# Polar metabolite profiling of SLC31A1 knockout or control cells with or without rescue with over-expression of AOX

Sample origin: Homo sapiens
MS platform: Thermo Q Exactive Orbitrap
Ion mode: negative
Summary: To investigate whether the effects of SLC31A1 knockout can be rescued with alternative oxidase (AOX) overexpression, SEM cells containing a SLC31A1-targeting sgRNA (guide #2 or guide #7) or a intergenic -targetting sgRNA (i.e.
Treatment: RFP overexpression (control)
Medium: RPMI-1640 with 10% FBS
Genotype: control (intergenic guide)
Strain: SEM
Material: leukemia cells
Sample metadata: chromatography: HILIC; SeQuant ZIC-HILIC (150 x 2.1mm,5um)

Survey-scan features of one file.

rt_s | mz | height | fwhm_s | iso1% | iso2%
185 | 127.968 | 2.1e5 | 10 | - | -
185 | 877.872 | 1.9e5 | 6 | - | -
185 | 426.705 | 1.8e5 | 9 | - | -
185 | 368.975 | 1.1e5 | 15 | - | -
185 | 325.020 | 1.1e5 | 15 | - | -
185 | 287.998 | 1.1e5 | 24 | - | -
185 | 400.949 | 8.8e4 | 14 | - | -
185 | 323.984 | 7.2e4 | 4 | - | -
186 | 426.985 | 4.4e5 | 12 | - | -
186 | 152.972 | 9.7e5 | 36 | - | -
186 | 167.989 | 5.0e5 | 28 | - | -
186 | 71.014 | 3.0e5 | 13 | - | -
186 | 179.057 | 2.2e5 | 9 | - | -
186 | 552.935 | 1.9e5 | 9 | - | -
186 | 149.043 | 1.7e5 | 9 | - | -
186 | 157.962 | 1.6e5 | 9 | - | -
186 | 144.959 | 1.3e5 | 9 | - | -
186 | 263.955 | 1.3e5 | 7 | - | -
186 | 83.991 | 8.4e4 | 6 | - | -
187 | 274.984 | 1.3e6 | 24 | - | -
187 | 427.034 | 1.5e5 | 12 | - | -
188 | 114.968 | 6.1e5 | 18 | - | -
188 | 153.988 | 3.9e5 | 6 | - | -
188 | 216.933 | 3.1e5 | 29 | - | -
188 | 152.995 | 2.7e5 | 7 | - | -
188 | 118.030 | 2.1e5 | 63 | - | -
188 | 186.965 | 2.1e5 | 9 | - | -
188 | 149.991 | 2.1e5 | 60 | - | -
188 | 341.958 | 2.0e5 | 4 | - | -
188 | 105.022 | 1.6e5 | 12 | - | -
188 | 276.981 | 1.3e5 | 7 | - | -
189 | 427.163 | 1.4e5 | 6 | - | -
189 | 426.968 | 1.1e6 | 18 | - | -
189 | 396.999 | 8.7e5 | 31 | - | -
189 | 366.979 | 8.0e5 | 28 | - | -
189 | 150.986 | 4.7e5 | 30 | - | -
189 | 427.173 | 3.1e5 | 12 | - | -
189 | 85.030 | 2.8e5 | 30 | - | -
189 | 87.045 | 2.5e5 | 19 | - | -
189 | 133.051 | 2.4e5 | 13 | - | -
189 | 293.953 | 2.1e5 | 13 | - | -
189 | 154.993 | 2.1e5 | 12 | - | -
189 | 185.029 | 1.6e5 | 12 | - | -
189 | 113.960 | 1.5e5 | 10 | - | -
189 | 299.041 | 1.3e5 | 9 | - | -
189 | 199.948 | 1.1e5 | 7 | - | -
190 | 308.960 | 1.6e5 | 12 | - | -
190 | 294.961 | 1.6e6 | 31 | - | -
190 | 291.957 | 1.6e6 | 34 | - | -
190 | 136.994 | 1.1e6 | 71 | - | -
190 | 426.907 | 1.1e6 | 18 | - | -
190 | 430.930 | 8.7e5 | 31 | - | -
190 | 426.914 | 6.1e5 | 18 | - | -
190 | 153.007 | 5.5e5 | 18 | - | -
190 | 136.004 | 5.2e5 | 16 | - | -
190 | 187.961 | 4.7e5 | 12 | - | -
190 | 152.983 | 4.5e5 | 4 | - | -
190 | 106.996 | 4.2e5 | 7 | - | -
190 | 106.736 | 2.9e5 | 15 | - | -
190 | 200.956 | 2.9e5 | 18 | - | -
190 | 80.980 | 2.2e5 | 13 | - | -
190 | 126.990 | 2.1e5 | 13 | - | -
190 | 135.002 | 2.0e5 | 65 | - | -
190 | 886.860 | 2.0e5 | 15 | - | -
190 | 140.971 | 1.9e5 | 12 | - | -
190 | 426.695 | 1.7e5 | 14 | - | -
190 | 108.995 | 1.6e5 | 12 | - | -
192 | 156.966 | 8.7e5 | 25 | - | -
192 | 139.964 | 5.5e5 | 18 | - | -
192 | 844.899 | 3.5e5 | 7 | - | -
192 | 125.998 | 3.1e5 | 15 | - | -
192 | 141.955 | 2.9e5 | 18 | - | -
192 | 268.047 | 2.0e5 | 3 | - | -
192 | 148.946 | 1.6e5 | 10 | - | -
192 | 174.997 | 1.2e5 | 6 | - | -
193 | 520.964 | 4.6e5 | 12 | - | -
193 | 170.958 | 1.3e6 | 40 | - | -
193 | 123.009 | 9.9e5 | 10 | - | -
193 | 824.912 | 9.1e5 | 12 | 36 | -
193 | 122.995 | 6.8e5 | 6 | - | -
193 | 169.008 | 2.4e5 | 15 | - | -
193 | 426.705 | 2.2e5 | 6 | - | -
195 | 293.968 | 1.2e6 | 32 | - | -
195 | 195.004 | 9.0e5 | 77 | - | -
195 | 151.964 | 6.7e5 | 34 | - | -
195 | 190.970 | 4.7e5 | 19 | - | -
195 | 290.957 | 4.3e5 | 18 | - | -
195 | 82.996 | 2.2e5 | 16 | - | -
196 | 212.965 | 6.4e5 | 21 | - | -
196 | 127.976 | 3.8e5 | 15 | - | -
196 | 322.981 | 2.8e5 | 10 | - | -
196 | 234.985 | 1.7e5 | 3 | - | -
198 | 152.983 | 6.6e5 | 13 | - | -
198 | 73.029 | 5.7e5 | 9 | - | -
198 | 155.963 | 5.5e5 | 22 | - | -
199 | 185.961 | 1.2e6 | 22 | - | -
199 | 87.009 | 6.5e5 | 10 | - | -
199 | 120.009 | 6.4e5 | 71 | - | -
201 | 261.974 | 1.0e6 | 6 | - | -
201 | 108.004 | 5.1e5 | 6 | - | -
201 | 229.955 | 4.5e5 | 21 | - | -
201 | 87.996 | 4.0e5 | 9 | - | -
202 | 258.098 | 9.3e5 | 4 | - | -
202 | 416.947 | 5.0e5 | 7 | - | -
204 | 111.994 | 1.2e6 | 6 | - | -
204 | 352.982 | 8.5e5 | 6 | - | -
204 | 181.992 | 6.7e5 | 10 | - | -
204 | 243.988 | 4.6e5 | 6 | - | -
205 | 156.001 | 1.0e6 | 6 | - | -
205 | 197.481 | 9.4e5 | 9 | - | -
205 | 80.965 | 9.3e5 | 4 | - | -
205 | 198.015 | 7.0e5 | 9 | - | -
206 | 302.967 | 5.5e5 | 9 | - | -
207 | 215.988 | 1.0e6 | 12 | - | -
207 | 205.974 | 8.4e5 | 6 | - | -
208 | 618.958 | 1.6e6 | 33 | - | -
208 | 261.959 | 9.0e5 | 32 | - | -
208 | 200.983 | 6.2e5 | 6 | - | -
210 | 176.984 | 7.9e5 | 6 | - | -
211 | 259.949 | 5.4e5 | 9 | - | -
211 | 185.961 | 1.1e6 | 6 | - | -
211 | 140.990 | 1.1e6 | 7 | - | -
211 | 257.863 | 9.0e5 | 7 | - | -
212 | 257.877 | 1.5e6 | 12 | - | -
213 | 87.996 | 1.4e6 | 6 | - | -
213 | 202.987 | 1.4e6 | 21 | - | -
213 | 175.486 | 1.3e6 | 10 | - | -
213 | 243.989 | 7.4e5 | 9 | - | -
214 | 259.955 | 5.2e5 | 9 | - | -
214 | 188.984 | 1.1e6 | 6 | - | -
214 | 138.942 | 7.9e5 | 12 | - | -
216 | 258.100 | 1.3e6 | 6 | - | -
216 | 123.009 | 1.1e6 | 6 | - | -
216 | 128.964 | 1.1e6 | 9 | - | -
217 | 197.977 | 1.6e6 | 6 | - | -
217 | 151.994 | 1.1e6 | 6 | - | -
219 | 168.046 | 1.5e6 | 10 | - | -
219 | 310.978 | 1.2e6 | 7 | - | -
219 | 127.972 | 1.1e6 | 6 | - | -
220 | 241.975 | 1.4e6 | 21 | - | -
220 | 262.983 | 1.2e6 | 7 | - | -
222 | 244.008 | 4.6e5 | 4 | - | -
223 | 185.961 | 1.0e6 | 6 | - | -
223 | 275.013 | 9.2e5 | 7 | - | -
223 | 156.002 | 7.4e5 | 6 | - | -
225 | 139.030 | 1.2e6 | 21 | - | -
225 | 207.983 | 1.2e6 | 6 | - | -
225 | 176.984 | 1.2e6 | 12 | - | -
225 | 197.007 | 1.0e6 | 7 | - | -
226 | 147.015 | 1.1e6 | 6 | - | -
228 | 286.971 | 1.2e6 | 10 | - | -
228 | 243.989 | 1.1e6 | 19 | - | -
228 | 138.943 | 9.8e5 | 10 | - | -
231 | 294.961 | 1.3e6 | 5 | - | -
232 | 258.033 | 1.2e6 | 7 | - | -
232 | 275.013 | 1.2e6 | 12 | - | -
232 | 88.107 | 1.0e6 | 10 | - | -
232 | 303.007 | 8.6e5 | 6 | - | -
234 | 246.985 | 1.3e6 | 12 | - | -
235 | 178.988 | 1.6e6 | 13 | - | -
235 | 80.980 | 8.8e5 | 9 | - | -
236 | 261.228 | 8.0e5 | 7 | - | -
237 | 206.990 | 1.4e6 | 10 | - | -
237 | 197.006 | 1.4e6 | 7 | - | -
238 | 302.015 | 1.3e6 | 16 | - | -
240 | 147.015 | 1.5e6 | 7 | - | -
240 | 88.106 | 1.3e6 | 9 | - | -
240 | 305.979 | 1.1e6 | 7 | - | -
241 | 260.013 | 1.1e6 | 25 | - | -
241 | 246.985 | 1.3e6 | 3 | - | -
241 | 260.971 | 1.2e6 | 9 | - | -
241 | 255.233 | 8.5e5 | 6 | - | -
244 | 153.946 | 1.3e6 | 12 | - | -
248 | 205.974 | 1.7e6 | 6 | - | -
248 | 139.030 | 1.3e6 | 9 | - | -
248 | 263.991 | 1.1e6 | 6 | - | -
250 | 246.985 | 1.0e6 | 4 | - | -
253 | 307.129 | 1.2e6 | 7 | - | -
254 | 244.007 | 7.1e5 | 6 | - | -
256 | 302.015 | 1.1e6 | 18 | - | -
257 | 306.843 | 1.4e6 | 9 | - | -
257 | 139.030 | 1.3e6 | 15 | - | -
257 | 76.748 | 1.3e6 | 18 | - | -
259 | 259.949 | 8.5e5 | 15 | - | -
259 | 156.001 | 1.7e6 | 10 | - | -
259 | 228.997 | 1.5e6 | 24 | - | -
260 | 303.957 | 9.1e5 | 9 | - | -
260 | 88.107 | 1.6e6 | 10 | - | -
260 | 246.985 | 1.3e6 | 8 | - | -
260 | 173.026 | 1.3e6 | 6 | - | -
260 | 258.874 | 1.2e6 | 4 | - | -
262 | 286.972 | 1.5e6 | 7 | - | -
263 | 227.012 | 1.0e6 | 6 | - | -
268 | 302.015 | 1.4e6 | 22 | - | -
268 | 88.106 | 1.3e6 | 9 | - | -
268 | 310.976 | 1.1e6 | 5 | - | -
269 | 197.006 | 1.3e6 | 6 | - | -
270 | 307.129 | 1.1e6 | 11 | - | -
272 | 76.748 | 1.2e6 | 12 | - | -
275 | 229.962 | 1.4e6 | 44 | - | -
